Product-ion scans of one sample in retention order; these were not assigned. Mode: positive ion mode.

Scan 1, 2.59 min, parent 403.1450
MZ,height
107.0516,12
135.0842,8
136.0870,16
158.0703,5
183.0338,12
211.0293,14
272.0591,5
301.0698,6
314.0768,5
315.0843,4
327.0893,8
329.0837,7
330.0771,7
343.0467,4
357.0645,5
358.0768,10
373.0987,100
374.1003,23

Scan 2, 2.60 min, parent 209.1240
MZ,height
60.9787,4
72.0429,5
77.0445,13
78.9879,60
80.9846,4
102.0385,10
104.9634,35
105.9984,5
107.0531,100
120.0485,10
120.9560,5
134.0688,5
135.0829,24
140.0586,4
146.0646,9
165.0725,5
166.0807,5
177.0712,8

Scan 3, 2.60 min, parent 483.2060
MZ,height
107.0527,8
108.0590,5
135.0847,100
136.0919,11
144.0063,3
144.0578,3
145.0707,8
173.0996,57
174.1067,7
209.1203,27
210.1246,7
210.1494,3
233.1231,9
293.1605,3
423.1820,85
424.1884,10
443.8081,3
483.2023,46

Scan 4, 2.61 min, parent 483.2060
MZ,height
73.0322,3
95.0524,3
105.0761,3
107.0557,17
135.0844,100
136.0872,13
145.1006,4
158.1099,4
172.1222,5
173.1003,37
173.1796,4
174.1030,3
191.1129,4
209.1240,24
264.0770,5
423.1868,48
424.1853,9
483.2088,30

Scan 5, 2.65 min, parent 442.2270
MZ,height
117.0588,9
156.0772,8
166.0708,9
173.0941,7
180.0799,17
183.0749,16
194.0639,6
194.1019,8
196.0797,10
208.0793,7
253.0851,8
254.1632,7
264.1390,16
282.1554,37
292.1387,100
293.1445,31
310.1480,34
311.1532,8

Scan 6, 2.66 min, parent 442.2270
MZ,height
135.0878,9
173.0996,15
180.0878,10
183.0674,18
184.0775,14
194.1035,14
195.0742,14
196.0827,19
212.2046,5
220.0761,7
236.1019,5
264.1369,14
282.1557,34
283.1544,12
292.1383,93
293.1344,18
310.1475,100
348.8160,11

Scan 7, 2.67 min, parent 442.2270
MZ,height
145.0688,6
180.0888,21
183.0718,11
184.0768,11
194.0992,10
195.0714,9
196.0858,12
198.0950,7
206.1015,10
210.0872,7
236.1156,8
254.1594,8
282.1519,27
292.1404,100
293.1364,19
310.1479,51
311.1655,12
347.8236,6

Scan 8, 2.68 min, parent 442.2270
MZ,height
140.0641,6
166.0681,6
180.0846,19
183.0694,10
184.0824,13
194.0983,5
195.0735,6
196.0806,19
208.1146,5
214.0879,7
221.0872,8
264.1369,29
282.1517,32
292.1378,100
293.1394,23
294.1450,5
310.1487,42
311.1548,7

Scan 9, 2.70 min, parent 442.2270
MZ,height
166.0649,5
180.0868,7
183.0714,9
184.0826,8
193.0918,8
194.0840,8
195.0703,5
196.0755,10
254.1606,7
264.1467,20
274.9968,10
282.1524,15
292.1398,100
293.1452,19
310.1492,47
311.1491,7
347.8214,8
442.2323,12

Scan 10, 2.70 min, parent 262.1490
MZ,height
117.0772,3
144.0860,3
145.0727,5
146.1007,4
147.0728,3
186.0949,11
187.1021,20
188.1131,5
202.1291,4
203.1334,19
204.1388,3
206.0829,5
232.1019,16
233.1037,4
246.1178,100
247.1240,31
248.1263,4
262.1483,29

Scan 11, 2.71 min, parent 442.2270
MZ,height
180.0854,6
181.0874,6
183.0714,18
184.0612,5
184.0757,5
185.0920,7
195.0719,12
196.0845,11
208.0777,10
220.0790,8
264.1406,17
282.1550,27
292.1388,100
293.1421,24
294.9554,6
310.1516,38
311.1480,17
442.2286,7

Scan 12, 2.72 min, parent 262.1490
MZ,height
131.0746,2
146.0658,2
146.1019,6
160.1153,2
173.0886,3
186.0951,12
187.1024,16
188.1071,4
202.1280,5
203.1357,14
206.0869,4
232.1024,11
246.1177,100
247.1234,32
262.1502,27

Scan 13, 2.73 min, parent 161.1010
MZ,height
77.0420,43
79.0580,8
91.0586,40
92.0590,10
103.0583,43
105.0731,57
115.0574,59
117.0715,23
121.0680,59
127.0572,44
128.0648,35
129.0713,14
131.0523,100
132.0558,17
133.1062,5
145.0677,66
146.0730,34
161.0995,7

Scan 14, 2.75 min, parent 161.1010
MZ,height
77.0420,46
79.0568,8
91.0571,39
102.0487,8
103.0567,57
105.0731,53
106.0757,10
115.0567,36
116.0638,8
117.0722,30
121.0683,70
127.0571,29
128.0659,35
129.0722,12
131.0523,100
132.0553,10
145.0684,64
146.0758,43

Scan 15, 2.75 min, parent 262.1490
MZ,height
145.0680,2
145.0937,3
146.0662,3
146.1002,4
172.0794,3
173.0876,4
186.0952,12
187.1032,17
188.1080,6
202.1270,5
203.1346,18
205.0774,2
206.0858,3
232.1019,10
246.1179,100
247.1235,32
248.1290,3
262.1490,30

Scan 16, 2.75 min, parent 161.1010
MZ,height
77.0416,31
78.0485,7
79.0559,8
91.0574,52
103.0568,52
104.0652,10
105.0731,58
115.0575,32
116.0620,9
117.0718,41
121.0690,69
127.0582,40
128.0639,42
129.0716,10
131.0530,100
132.0585,9
145.0680,70
146.0771,44

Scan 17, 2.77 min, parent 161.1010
MZ,height
77.0413,55
79.0604,10
91.0569,41
103.0565,58
105.0738,42
115.0584,38
116.0638,19
117.0732,22
121.0687,54
127.0586,19
128.0668,34
129.0726,15
131.0534,100
132.0576,23
145.0697,40
146.0748,47
147.0819,8
161.0997,10

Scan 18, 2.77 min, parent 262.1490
MZ,height
131.0798,2
145.0936,3
146.1010,5
147.0705,2
172.0789,3
186.0922,12
187.1033,16
188.1111,3
202.1250,3
203.1339,10
204.1400,5
205.0794,2
206.0864,7
232.1026,12
246.1176,100
247.1242,34
248.1297,3
262.1493,31

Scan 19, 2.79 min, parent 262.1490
MZ,height
144.0837,5
145.0939,4
160.0784,4
160.1183,4
172.0788,7
173.0860,4
186.0953,14
187.1018,19
188.1142,8
202.1258,8
203.1335,15
205.0752,4
219.0947,4
232.1032,20
246.1173,100
247.1229,36
248.1329,8
262.1497,38

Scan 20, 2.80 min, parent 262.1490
MZ,height
130.0652,5
134.9986,3
145.0664,5
145.0949,4
146.0953,4
147.0761,5
160.1154,4
162.1148,4
173.0874,5
186.0960,19
187.1021,18
202.1324,3
203.1344,15
204.1382,3
232.1028,16
246.1150,100
247.1239,38
262.1506,34

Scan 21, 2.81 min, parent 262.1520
MZ,height
81.0767,6
91.0567,6
106.0644,4
107.0489,7
129.0767,5
133.0669,5
137.0600,4
145.0700,6
145.1030,17
150.1191,4
159.0838,7
186.0965,22
203.1375,31
206.0848,6
232.0910,10
246.1176,100
247.1240,39
262.1531,49

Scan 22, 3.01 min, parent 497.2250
MZ,height
61.9927,6
74.0355,8
77.0409,16
96.0497,5
102.0694,6
103.0561,12
104.9684,9
105.0726,40
106.0770,14
121.0716,14
130.1665,6
139.0820,6
157.0656,8
274.1313,5
375.2002,11
406.2700,16
481.2038,5
497.2275,100

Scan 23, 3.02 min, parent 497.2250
MZ,height
91.0582,7
93.0751,13
105.0714,41
111.0486,6
116.0556,6
121.0746,9
143.0906,7
199.0997,11
215.0960,6
231.1191,7
270.0945,6
271.1544,6
298.1349,6
370.1823,7
410.2812,7
479.2319,8
480.2589,6
497.2321,100

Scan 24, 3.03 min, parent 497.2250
MZ,height
145.1064,6
158.9894,8
176.1165,8
179.0078,6
183.1021,5
189.0514,4
200.0999,12
243.1301,6
269.0828,4
270.1568,4
271.1584,4
284.1032,4
287.7764,6
296.0916,5
317.1588,5
348.1128,5
379.8501,5
497.2181,100

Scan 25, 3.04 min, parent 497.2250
MZ,height
51.0228,7
88.0217,4
97.0326,3
105.0716,10
119.0888,4
121.0628,5
157.0676,5
170.0914,6
197.0546,5
199.0968,4
205.0148,3
205.0965,9
224.0777,4
245.0486,5
310.0658,10
426.8358,4
464.2658,4
497.2238,100

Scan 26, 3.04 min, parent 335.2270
MZ,height
77.0412,5
81.0475,16
93.0738,14
138.0676,100
138.1315,6
156.0871,6
159.1255,6
167.0821,6
194.0748,16
225.8888,7
227.8889,6
247.1181,7
258.8996,45
259.9218,10
276.9330,6
277.9017,19
290.0895,7
317.2252,7

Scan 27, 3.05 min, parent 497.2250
MZ,height
155.0689,2
157.0685,2
163.0361,3
184.1126,2
214.1270,3
215.1219,6
225.1348,3
236.1515,3
243.1326,3
256.0578,5
267.0720,2
288.0925,3
301.1219,2
347.1814,4
362.9567,2
465.2615,3
494.2848,2
497.2188,100

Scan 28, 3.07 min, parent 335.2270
MZ,height
81.0475,11
92.0561,6
95.0640,6
119.0799,8
127.0592,14
137.0618,7
138.0659,100
157.1096,7
167.1022,6
190.9233,6
191.0613,7
200.9276,7
258.8989,40
259.9006,10
260.9028,11
276.9030,32
277.8893,6
292.1312,7

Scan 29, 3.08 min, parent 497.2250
MZ,height
77.0403,4
81.0318,3
105.0739,3
107.0522,7
109.0688,3
111.0431,4
131.0738,5
135.0845,3
164.9683,3
208.0424,3
210.0506,4
224.7993,3
272.0934,3
295.1268,3
298.8360,3
368.1608,10
457.2188,6
497.2211,100

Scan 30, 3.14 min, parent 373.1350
MZ,height
168.0082,2
183.0344,11
211.0268,6
229.0533,4
269.0848,2
271.0667,8
272.0761,3
282.0589,4
283.0597,4
285.0784,2
297.0828,9
299.0642,4
300.0683,10
315.0933,4
325.0769,4
328.0610,9
343.0879,100
344.0941,14

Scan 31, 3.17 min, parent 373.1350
MZ,height
135.0482,7
168.0072,3
183.0369,11
211.0299,5
228.0485,3
243.0740,3
271.0649,7
297.0843,5
299.0555,7
300.0648,9
301.0368,4
323.0594,3
325.0802,4
328.0677,4
329.0628,4
343.0875,100
344.0882,13
345.0952,3

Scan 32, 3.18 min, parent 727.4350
MZ,height
77.0424,4
89.0628,21
91.0565,14
94.0736,4
95.0495,3
103.0557,10
105.0733,82
106.0777,8
119.0910,4
121.0688,100
122.0728,10
131.0921,16
133.0899,18
147.0844,21
148.0927,4
149.0989,4
157.0558,5
223.1154,4

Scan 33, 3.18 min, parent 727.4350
MZ,height
79.0526,3
87.0489,4
89.0639,21
91.0597,8
93.0726,6
103.0586,12
105.0728,100
106.0764,11
119.0911,3
121.0676,64
122.0719,11
129.0764,5
131.0876,8
133.0891,18
145.0704,5
147.0835,8
165.0935,4
209.1163,3

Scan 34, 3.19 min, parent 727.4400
MZ,height
77.0408,4
87.0492,8
89.0626,21
91.0587,12
103.0564,6
105.0737,100
106.0789,6
107.0515,4
119.0515,7
121.0698,65
131.0903,10
133.0902,7
147.0863,10
148.0888,6
149.1023,6
165.0958,4
173.1001,5
197.1011,5

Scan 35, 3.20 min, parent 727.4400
MZ,height
79.0532,6
89.0640,22
91.0572,9
103.0593,14
105.0717,100
106.0786,7
121.0686,90
131.0844,10
133.0674,7
133.0916,12
135.0716,9
147.0831,24
163.1102,5
165.0910,6
223.1194,5
223.9281,7
225.1291,12
269.1635,8

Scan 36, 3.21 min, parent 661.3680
MZ,height
142.0642,1
155.0714,1
243.1246,1
331.1789,1
419.2248,1
435.2221,1
661.3665,100

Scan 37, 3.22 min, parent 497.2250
MZ,height
107.0518,55
107.0942,11
135.0841,100
136.0874,10
145.0670,6
166.0929,8
167.0118,14
173.1014,69
174.1019,10
178.1288,7
209.1184,75
224.0690,17
225.1088,7
225.1701,8
392.8559,17
437.0566,6
437.2012,30
497.2255,24

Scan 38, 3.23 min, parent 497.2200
MZ,height
107.0532,24
135.0843,100
136.0874,15
145.0706,17
173.1003,60
174.1034,11
189.1392,7
191.1077,11
209.1219,15
214.0859,8
234.1525,7
237.1314,7
282.9012,8
385.1283,7
423.1936,10
437.2078,9
439.2867,11
497.2133,33

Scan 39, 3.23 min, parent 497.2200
MZ,height
107.0515,24
107.0602,10
133.0634,8
135.0844,100
136.0968,6
173.1009,34
174.1035,12
208.1065,6
209.1223,30
252.1824,7
291.9531,5
335.0624,11
423.1732,7
423.1939,10
428.8614,7
437.2070,12
438.2005,13
497.2202,25

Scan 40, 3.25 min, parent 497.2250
MZ,height
95.0547,3
107.0531,27
135.0853,100
136.0855,3
161.0975,8
162.0655,3
173.1015,18
209.1222,12
248.2148,3
251.1325,3
259.0590,3
267.1364,3
273.1552,4
326.1074,4
423.1835,13
437.2019,15
438.1972,8
497.2270,14

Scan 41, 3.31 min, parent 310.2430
MZ,height
120.0503,2
192.8754,7
209.8787,100
210.8843,13
211.8762,6
226.9244,3
227.8889,34
228.8896,3
229.8944,7
245.9027,7
250.9064,7

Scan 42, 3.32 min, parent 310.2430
MZ,height
192.8699,3
209.8790,100
210.8786,18
211.8776,11
227.8892,26
228.0076,2
228.8954,7
240.1107,2
250.9031,7
269.9212,3

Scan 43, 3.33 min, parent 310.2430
MZ,height
167.0629,3
209.8774,100
210.8794,15
211.8774,9
217.9031,4
227.8877,24
229.8834,4
245.9035,6
250.9030,3
251.9065,2

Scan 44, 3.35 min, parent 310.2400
MZ,height
209.8781,100
210.8844,16
211.8755,7
227.8900,28
246.8966,2

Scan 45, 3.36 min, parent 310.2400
MZ,height
192.8705,2
209.8781,100
210.0490,2
210.8816,27
211.8765,7
227.8865,24
229.8754,3
229.8919,3
245.9010,6
268.9154,2

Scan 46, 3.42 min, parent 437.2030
MZ,height
82.0409,3
91.0555,6
105.0733,6
107.0512,3
111.0438,6
121.0688,6
127.0434,3
127.0525,5
131.0876,3
156.0838,4
197.1001,3
269.8541,6
270.0744,3
303.1257,14
322.3217,3
337.8510,4
346.2802,3
437.2028,100

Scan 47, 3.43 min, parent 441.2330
MZ,height
98.0371,5
111.0504,12
116.0562,3
121.0394,2
127.0408,5
135.0470,1
136.0726,1
156.0823,2
199.0991,8
243.1238,2
245.1336,3
247.1033,2
307.0670,2
330.8117,2
347.8222,9
351.3217,2
374.2170,2
441.2328,100

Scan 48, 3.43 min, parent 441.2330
MZ,height
111.0418,5
127.0419,9
133.1019,2
140.9931,2
141.0610,3
157.0784,3
166.0691,3
186.0974,2
188.0643,2
203.0793,2
209.1363,2
216.1165,3
233.1162,2
252.1661,2
264.8087,2
291.1329,2
347.8206,11
441.2310,100

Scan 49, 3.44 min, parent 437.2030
MZ,height
66.0517,4
89.0623,4
90.0686,4
91.0562,11
105.0731,5
121.0656,5
131.0817,4
135.1105,4
144.0846,6
168.0010,4
193.0838,4
209.2433,5
285.8589,4
290.9923,4
336.0746,6
396.8543,11
425.8141,4
437.2028,100

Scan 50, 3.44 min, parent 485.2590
MZ,height
68.0228,6
93.0775,5
119.0483,12
140.0464,4
140.0864,3
142.0630,6
158.9608,3
159.0504,3
172.1224,3
200.0404,4
215.0972,5
287.1644,4
347.8232,5
381.1867,3
414.1991,3
424.0076,5
426.0169,3
485.2613,100

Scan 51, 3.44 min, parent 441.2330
MZ,height
88.0261,4
121.0920,3
127.0417,6
130.1624,6
173.1049,3
199.1022,4
209.8727,3
218.0518,3
227.2618,4
243.1205,4
245.8215,3
330.8226,3
333.2842,3
347.8244,18
365.8335,10
375.1845,7
422.8548,4
441.2357,100

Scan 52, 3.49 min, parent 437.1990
MZ,height
79.0601,7
97.0797,4
100.0790,5
119.0527,4
132.0932,4
138.0736,11
149.0653,4
160.0444,4
165.0816,4
187.1084,4
192.1671,5
203.9361,8
255.2002,4
303.1220,16
304.1334,5
311.7687,4
311.8439,5
437.2008,100

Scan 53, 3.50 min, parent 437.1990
MZ,height
127.0529,4
134.0612,6
138.0682,5
174.0635,7
177.1760,4
179.0557,4
232.1183,5
262.0189,6
267.8548,7
272.1577,5
279.2102,5
303.1241,13
304.1321,8
362.3138,7
371.2201,8
396.8476,7
424.6964,6
437.1990,100

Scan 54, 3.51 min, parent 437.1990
MZ,height
70.0665,15
88.0212,21
103.0490,50
116.0558,15
142.0668,15
145.1032,14
149.1035,15
181.9743,15
192.0397,15
193.1016,17
195.0885,15
222.1608,15
227.0904,15
256.0962,15
303.1257,100
363.8394,15
371.2576,15
398.8361,20

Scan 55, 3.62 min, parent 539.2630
MZ,height
77.0453,9
98.0957,7
105.0741,9
107.0837,8
114.0934,9
115.0557,5
116.0602,5
135.0868,5
140.1461,14
165.0707,11
217.1081,5
243.1023,9
244.1050,6
326.0017,5
328.1750,5
363.2016,15
407.2255,100
408.2320,42

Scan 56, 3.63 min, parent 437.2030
MZ,height
107.0518,5
123.0548,9
133.1061,10
138.9575,15
210.1886,5
217.1704,5
253.0798,6
266.1161,5
268.1051,5
268.9399,10
273.1054,5
301.9723,5
303.1077,5
303.1268,5
304.1176,15
342.8334,5
347.1842,20
437.2014,100

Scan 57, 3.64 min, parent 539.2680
MZ,height
72.0826,3
97.0287,7
110.0417,3
132.0914,3
145.0973,5
155.0309,6
156.0939,3
202.1248,5
205.0490,3
217.1277,11
239.1052,3
282.2911,3
363.2020,12
364.1896,8
385.8137,7
407.2249,100
408.2339,15
469.7429,5

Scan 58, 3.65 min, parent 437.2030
MZ,height
88.0250,4
95.0938,4
119.0526,5
138.0679,4
229.1159,4
243.1018,5
247.8816,5
254.2446,4
264.9857,4
268.9391,4
301.9862,5
303.1280,33
303.1437,12
304.1231,4
338.8225,4
351.1260,4
400.0250,5
437.2020,100

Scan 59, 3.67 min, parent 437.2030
MZ,height
106.0795,2
118.9758,3
138.0711,2
139.0895,2
204.1594,3
210.2659,3
211.0058,2
213.1195,3
236.0898,2
240.9359,2
259.1075,4
268.9552,2
295.0415,10
303.1117,5
303.1284,12
304.1295,4
333.2143,2
437.1999,100

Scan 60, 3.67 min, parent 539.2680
MZ,height
91.0546,4
95.0907,5
129.0839,4
131.0758,5
131.0882,5
149.0646,6
155.0387,8
193.0868,10
255.1315,4
277.0881,4
322.7246,11
329.1780,4
363.1990,10
407.2256,100
408.2268,15
409.2253,5
414.2606,5
485.7668,10

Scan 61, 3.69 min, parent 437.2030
MZ,height
116.0552,3
124.0444,4
152.1293,5
169.0031,3
175.0462,6
182.1715,5
191.0742,3
196.1093,4
214.0582,4
236.9405,3
238.1214,5
268.9328,3
278.7329,4
301.9807,7
303.1240,6
308.0413,3
396.3044,5
437.1978,100

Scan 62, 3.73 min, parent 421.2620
MZ,height
81.0366,2
109.9860,11
144.0810,3
166.0880,4
173.1290,2
193.0678,3
204.9929,2
221.9923,4
251.0672,2
276.2560,2
308.1672,2
333.8747,2
348.8307,2
365.8499,2
402.7475,2
421.2637,100

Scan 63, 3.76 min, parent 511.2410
MZ,height
81.0759,5
106.0694,6
143.0884,6
148.0491,11
182.0605,6
211.0739,5
211.1526,5
248.0809,6
248.1807,7
265.1254,8
281.1163,16
298.3141,6
299.1180,5
337.2478,9
340.0976,5
417.7991,5
429.7884,9
511.2363,100

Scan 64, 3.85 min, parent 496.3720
MZ,height
77.0432,4
79.0579,6
88.0749,5
93.0763,4
121.0673,5
128.0729,4
144.1083,8
190.1575,15
218.1535,4
230.2555,36
230.2694,12
236.1540,100
237.1594,14
239.0898,5
242.2449,5
478.3695,6
479.3666,6
496.3666,20

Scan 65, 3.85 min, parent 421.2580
MZ,height
105.0752,5
147.0487,6
200.0778,10
211.0774,6
220.0683,6
230.1205,6
256.9825,6
261.1096,7
306.1803,6
318.8739,5
320.2404,8
322.2148,8
330.7945,14
338.8856,5
350.1682,6
350.2318,10
365.8343,6
421.2602,100

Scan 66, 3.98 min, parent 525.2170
MZ,height
107.0542,4
117.0586,41
119.0598,4
135.0849,7
173.0201,5
173.1027,39
209.1766,5
212.0455,5
232.0406,8
233.1235,5
317.1358,8
427.7941,5
436.1642,5
465.1907,100
466.1926,9
466.2181,6
466.2753,9
525.2186,14

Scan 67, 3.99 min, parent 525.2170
MZ,height
81.0742,4
88.0241,6
117.0584,18
130.9693,7
145.0735,4
173.0533,9
173.0986,20
174.1004,6
242.2401,4
261.0359,5
399.7721,4
425.8046,5
442.1926,6
465.1970,100
466.1924,18
466.2119,7
467.1989,12
525.2133,19

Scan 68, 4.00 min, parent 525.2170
MZ,height
117.0567,9
135.0831,6
173.1009,21
174.0536,2
174.0986,5
209.0396,5
255.1658,2
257.0836,4
265.0257,2
290.1442,10
305.1590,3
367.1454,7
386.1979,3
402.2292,4
440.2097,4
465.1950,100
466.2006,38
525.2112,13

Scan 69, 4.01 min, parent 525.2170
MZ,height
107.0559,3
117.0570,65
161.0995,3
172.1378,3
173.0988,29
174.0818,7
203.0205,6
278.1390,4
280.1020,3
286.0892,3
377.1674,3
407.7876,3
409.7904,4
416.2567,3
465.1968,100
466.2097,17
471.3552,3
525.2231,48

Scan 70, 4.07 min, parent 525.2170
MZ,height
117.0570,11
118.0578,2
135.0832,11
143.0870,3
145.0708,2
149.1031,4
151.1163,2
155.0983,2
159.0839,2
173.0939,6
246.1181,2
251.1303,3
268.2675,5
437.4241,2
456.1593,2
465.1948,100
466.1978,9
481.2354,3

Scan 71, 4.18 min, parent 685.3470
MZ,height
107.0518,17
133.0681,4
135.0840,100
136.0879,7
147.0817,3
173.1003,20
174.1020,2
191.1101,4
209.1232,11
325.1868,3
457.2467,4

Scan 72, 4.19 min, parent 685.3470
MZ,height
107.0523,15
133.0677,2
135.0839,100
136.0879,6
147.0849,2
173.1004,23
191.1104,4
209.1231,10
325.1903,2
457.2443,5

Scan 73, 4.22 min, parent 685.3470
MZ,height
107.0528,14
135.0840,100
136.0874,8
147.0843,3
173.1003,23
191.1113,3
209.1222,12
325.1857,3
457.2439,5

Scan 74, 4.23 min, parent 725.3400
MZ,height
593.2498,1
725.3371,100

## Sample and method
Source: Bacillus velezensis and Gaeumannomyces graminis
Acquired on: Xevo G2 Q-Tof
Preparation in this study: Extracts from agar cultures analysed by LC-MS on a Xevo G2 Q-Tof, centroid data; three injections per sample.
Treatment: co-culture with G. graminis
Setting: co-culture zone, pathogen side
Dataset: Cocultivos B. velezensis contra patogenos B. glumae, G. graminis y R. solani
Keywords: coculture
